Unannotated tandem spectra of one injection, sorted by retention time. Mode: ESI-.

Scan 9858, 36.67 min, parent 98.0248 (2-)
moz = 50.583 I = 1
moz = 53.070 I = 1
moz = 55.996 I = 1
moz = 57.128 I = 1
moz = 62.931 I = 1
moz = 64.209 I = 1
moz = 70.029 I = 1
moz = 91.632 I = 1
moz = 98.025 I = 100

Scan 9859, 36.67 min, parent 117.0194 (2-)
moz = 59.013 I = 3
moz = 73.029 I = 100
moz = 99.009 I = 10
moz = 117.019 I = 25

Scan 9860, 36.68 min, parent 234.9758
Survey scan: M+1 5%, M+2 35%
moz = 59.013 I = 100
moz = 131.973 I = 10
moz = 175.962 I = 7

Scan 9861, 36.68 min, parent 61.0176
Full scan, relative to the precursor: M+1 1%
moz = 60.988 I = 11
moz = 60.993 I = 5
moz = 61.018 I = 100

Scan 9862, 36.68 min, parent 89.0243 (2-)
moz = 56.073 I = 3
moz = 59.013 I = 81
moz = 60.993 I = 53
moz = 62.641 I = 3
moz = 81.835 I = 3
moz = 85.825 I = 4
moz = 89.024 I = 100
moz = 91.633 I = 4
moz = 93.329 I = 3
moz = 99.783 I = 5

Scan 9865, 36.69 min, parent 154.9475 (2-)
moz = 56.336 I = 1
moz = 59.013 I = 2
moz = 62.600 I = 1
moz = 64.506 I = 1
moz = 76.970 I = 1
moz = 107.344 I = 1
moz = 111.045 I = 1
moz = 112.436 I = 1
moz = 113.061 I = 2
moz = 154.948 I = 100
moz = 167.730 I = 1
moz = 172.958 I = 2

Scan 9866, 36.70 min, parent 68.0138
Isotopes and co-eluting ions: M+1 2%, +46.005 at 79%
moz = 50.003 I = 62
moz = 65.998 I = 3
moz = 68.014 I = 100

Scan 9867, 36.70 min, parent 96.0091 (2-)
moz = 52.019 I = 30
moz = 56.734 I = 5
moz = 64.817 I = 5
moz = 67.888 I = 6
moz = 68.014 I = 9
moz = 69.544 I = 4
moz = 73.136 I = 6
moz = 77.969 I = 38
moz = 96.009 I = 100

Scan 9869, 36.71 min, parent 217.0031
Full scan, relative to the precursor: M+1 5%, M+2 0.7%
moz = 59.013 I = 100
moz = 174.993 I = 43
moz = 217.003 I = 8

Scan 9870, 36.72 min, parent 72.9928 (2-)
moz = 50.854 I = 1
moz = 52.241 I = 1
moz = 54.814 I = 1
moz = 59.496 I = 1
moz = 66.313 I = 1
moz = 66.907 I = 1
moz = 69.063 I = 1
moz = 69.382 I = 1
moz = 69.763 I = 1
moz = 71.322 I = 1
moz = 72.993 I = 100
moz = 77.383 I = 1

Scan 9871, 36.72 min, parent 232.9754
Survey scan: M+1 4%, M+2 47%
moz = 59.013 I = 100
moz = 75.008 I = 2
moz = 188.986 I = 5
moz = 214.914 I = 6

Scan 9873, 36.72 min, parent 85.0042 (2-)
moz = 57.993 I = 10
moz = 58.129 I = 1
moz = 62.666 I = 1
moz = 75.900 I = 1
moz = 77.938 I = 1
moz = 85.004 I = 100
moz = 90.896 I = 1
moz = 102.425 I = 1

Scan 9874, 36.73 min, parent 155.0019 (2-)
moz = 52.310 I = 18
moz = 54.586 I = 19
moz = 57.369 I = 19
moz = 58.630 I = 19
moz = 59.013 I = 49
moz = 59.414 I = 19
moz = 59.994 I = 18
moz = 65.687 I = 18
moz = 76.970 I = 22
moz = 77.088 I = 21
moz = 78.565 I = 23
moz = 96.816 I = 22
moz = 108.080 I = 19
moz = 111.045 I = 28
moz = 113.061 I = 44
moz = 113.541 I = 31
moz = 132.215 I = 23
moz = 172.958 I = 100

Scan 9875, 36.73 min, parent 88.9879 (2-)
moz = 58.501 I = 4
moz = 59.013 I = 100
moz = 59.147 I = 4
moz = 59.523 I = 3
moz = 60.993 I = 65
moz = 71.013 I = 5
moz = 74.733 I = 4
moz = 77.192 I = 4
moz = 83.346 I = 4
moz = 85.743 I = 4
moz = 88.988 I = 39
moz = 94.992 I = 4
moz = 95.700 I = 4
moz = 99.571 I = 5
moz = 106.749 I = 5

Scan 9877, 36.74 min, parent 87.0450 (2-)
moz = 50.915 I = 3
moz = 52.444 I = 3
moz = 56.741 I = 4
moz = 57.053 I = 3
moz = 57.825 I = 4
moz = 60.857 I = 4
moz = 80.058 I = 4
moz = 87.045 I = 100
moz = 99.930 I = 4
moz = 100.958 I = 4

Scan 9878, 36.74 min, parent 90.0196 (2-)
moz = 53.094 I = 62
moz = 54.292 I = 71
moz = 55.776 I = 74
moz = 56.678 I = 68
moz = 63.825 I = 85
moz = 64.343 I = 69
moz = 67.094 I = 63
moz = 69.208 I = 80
moz = 70.492 I = 63
moz = 78.466 I = 71
moz = 78.966 I = 72
moz = 87.401 I = 80
moz = 93.798 I = 71
moz = 100.686 I = 80
moz = 109.425 I = 100

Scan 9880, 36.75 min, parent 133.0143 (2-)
moz = 59.013 I = 3
moz = 71.013 I = 46
moz = 72.993 I = 10
moz = 76.970 I = 2
moz = 89.024 I = 9
moz = 115.004 I = 100
moz = 133.014 I = 44

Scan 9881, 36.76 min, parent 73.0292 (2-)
moz = 54.468 I = 1
moz = 67.054 I = 1
moz = 68.174 I = 1
moz = 68.642 I = 1
moz = 73.029 I = 100
moz = 83.060 I = 1

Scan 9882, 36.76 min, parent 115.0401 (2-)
moz = 59.013 I = 20
moz = 69.034 I = 2
moz = 71.013 I = 21
moz = 71.050 I = 100
moz = 73.029 I = 2
moz = 73.041 I = 3
moz = 97.029 I = 11
moz = 115.040 I = 51

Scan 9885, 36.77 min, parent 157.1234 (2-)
moz = 50.969 I = 1
moz = 56.293 I = 1
moz = 56.942 I = 1
moz = 57.034 I = 2
moz = 59.013 I = 6
moz = 75.008 I = 3
moz = 84.013 I = 1
moz = 85.513 I = 1
moz = 92.760 I = 1
moz = 97.066 I = 9
moz = 97.094 I = 1
moz = 105.957 I = 1
moz = 106.464 I = 1
moz = 112.455 I = 1
moz = 113.061 I = 2
moz = 113.097 I = 7
moz = 114.809 I = 1
moz = 114.989 I = 2
moz = 116.451 I = 2
moz = 120.574 I = 1
moz = 139.077 I = 9
moz = 140.859 I = 2
moz = 154.810 I = 1
moz = 157.124 I = 100

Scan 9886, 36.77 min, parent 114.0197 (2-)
moz = 51.952 I = 3
moz = 52.019 I = 8
moz = 55.999 I = 3
moz = 68.650 I = 4
moz = 70.474 I = 3
moz = 71.014 I = 4
moz = 72.009 I = 8
moz = 72.993 I = 31
moz = 73.133 I = 3
moz = 80.082 I = 4
moz = 84.689 I = 4
moz = 91.797 I = 3
moz = 96.009 I = 100
moz = 106.152 I = 4
moz = 108.512 I = 4
moz = 114.020 I = 28
moz = 123.344 I = 3

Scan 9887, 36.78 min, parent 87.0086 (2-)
moz = 64.746 I = 15
moz = 67.189 I = 15
moz = 87.009 I = 100
moz = 96.157 I = 16
moz = 96.388 I = 14
moz = 103.785 I = 15
moz = 104.641 I = 18
moz = 104.756 I = 16

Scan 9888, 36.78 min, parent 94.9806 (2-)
moz = 76.970 I = 100
moz = 94.981 I = 57

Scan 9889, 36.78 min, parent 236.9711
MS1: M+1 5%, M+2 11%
moz = 59.013 I = 100
moz = 78.959 I = 2
moz = 89.978 I = 2
moz = 133.968 I = 8
moz = 135.107 I = 2
moz = 176.971 I = 4
moz = 177.958 I = 9
moz = 194.982 I = 27

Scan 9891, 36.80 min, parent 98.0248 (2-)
moz = 50.660 I = 1
moz = 53.843 I = 1
moz = 59.925 I = 1
moz = 62.143 I = 1
moz = 64.957 I = 1
moz = 67.473 I = 1
moz = 68.774 I = 1
moz = 69.174 I = 1
moz = 71.013 I = 1
moz = 73.636 I = 1
moz = 76.534 I = 1
moz = 76.537 I = 1
moz = 89.677 I = 1
moz = 98.025 I = 100
moz = 104.788 I = 1
moz = 108.957 I = 1
moz = 109.869 I = 1
moz = 109.931 I = 1

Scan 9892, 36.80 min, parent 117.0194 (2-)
moz = 59.013 I = 2
moz = 73.029 I = 100
moz = 99.009 I = 10
moz = 117.019 I = 25

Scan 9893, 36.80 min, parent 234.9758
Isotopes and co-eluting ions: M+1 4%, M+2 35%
moz = 59.013 I = 100
moz = 131.973 I = 9
moz = 175.963 I = 7
moz = 216.911 I = 2

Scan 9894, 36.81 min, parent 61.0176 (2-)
moz = 60.988 I = 10
moz = 60.993 I = 5
moz = 61.018 I = 100

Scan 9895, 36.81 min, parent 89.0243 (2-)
moz = 51.252 I = 3
moz = 57.932 I = 3
moz = 59.013 I = 86
moz = 60.993 I = 41
moz = 66.852 I = 3
moz = 74.995 I = 3
moz = 75.109 I = 3
moz = 75.707 I = 3
moz = 89.024 I = 100

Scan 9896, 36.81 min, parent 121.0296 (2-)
moz = 52.773 I = 2
moz = 55.475 I = 2
moz = 58.073 I = 2
moz = 67.207 I = 2
moz = 70.665 I = 2
moz = 73.361 I = 2
moz = 76.091 I = 2
moz = 81.552 I = 2
moz = 91.633 I = 4
moz = 91.841 I = 2
moz = 93.034 I = 5
moz = 110.347 I = 2
moz = 118.491 I = 2
moz = 121.030 I = 100
moz = 129.978 I = 2
moz = 138.999 I = 2

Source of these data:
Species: Mus musculus
Instrument: Thermo Exactive Plus Orbitrap
Time: 9 h
Genotype: wild type
Method: HILIC, negative mode
Treatment: medium control (no LPS, complete medium)
Material: bone marrow-derived macrophages
Run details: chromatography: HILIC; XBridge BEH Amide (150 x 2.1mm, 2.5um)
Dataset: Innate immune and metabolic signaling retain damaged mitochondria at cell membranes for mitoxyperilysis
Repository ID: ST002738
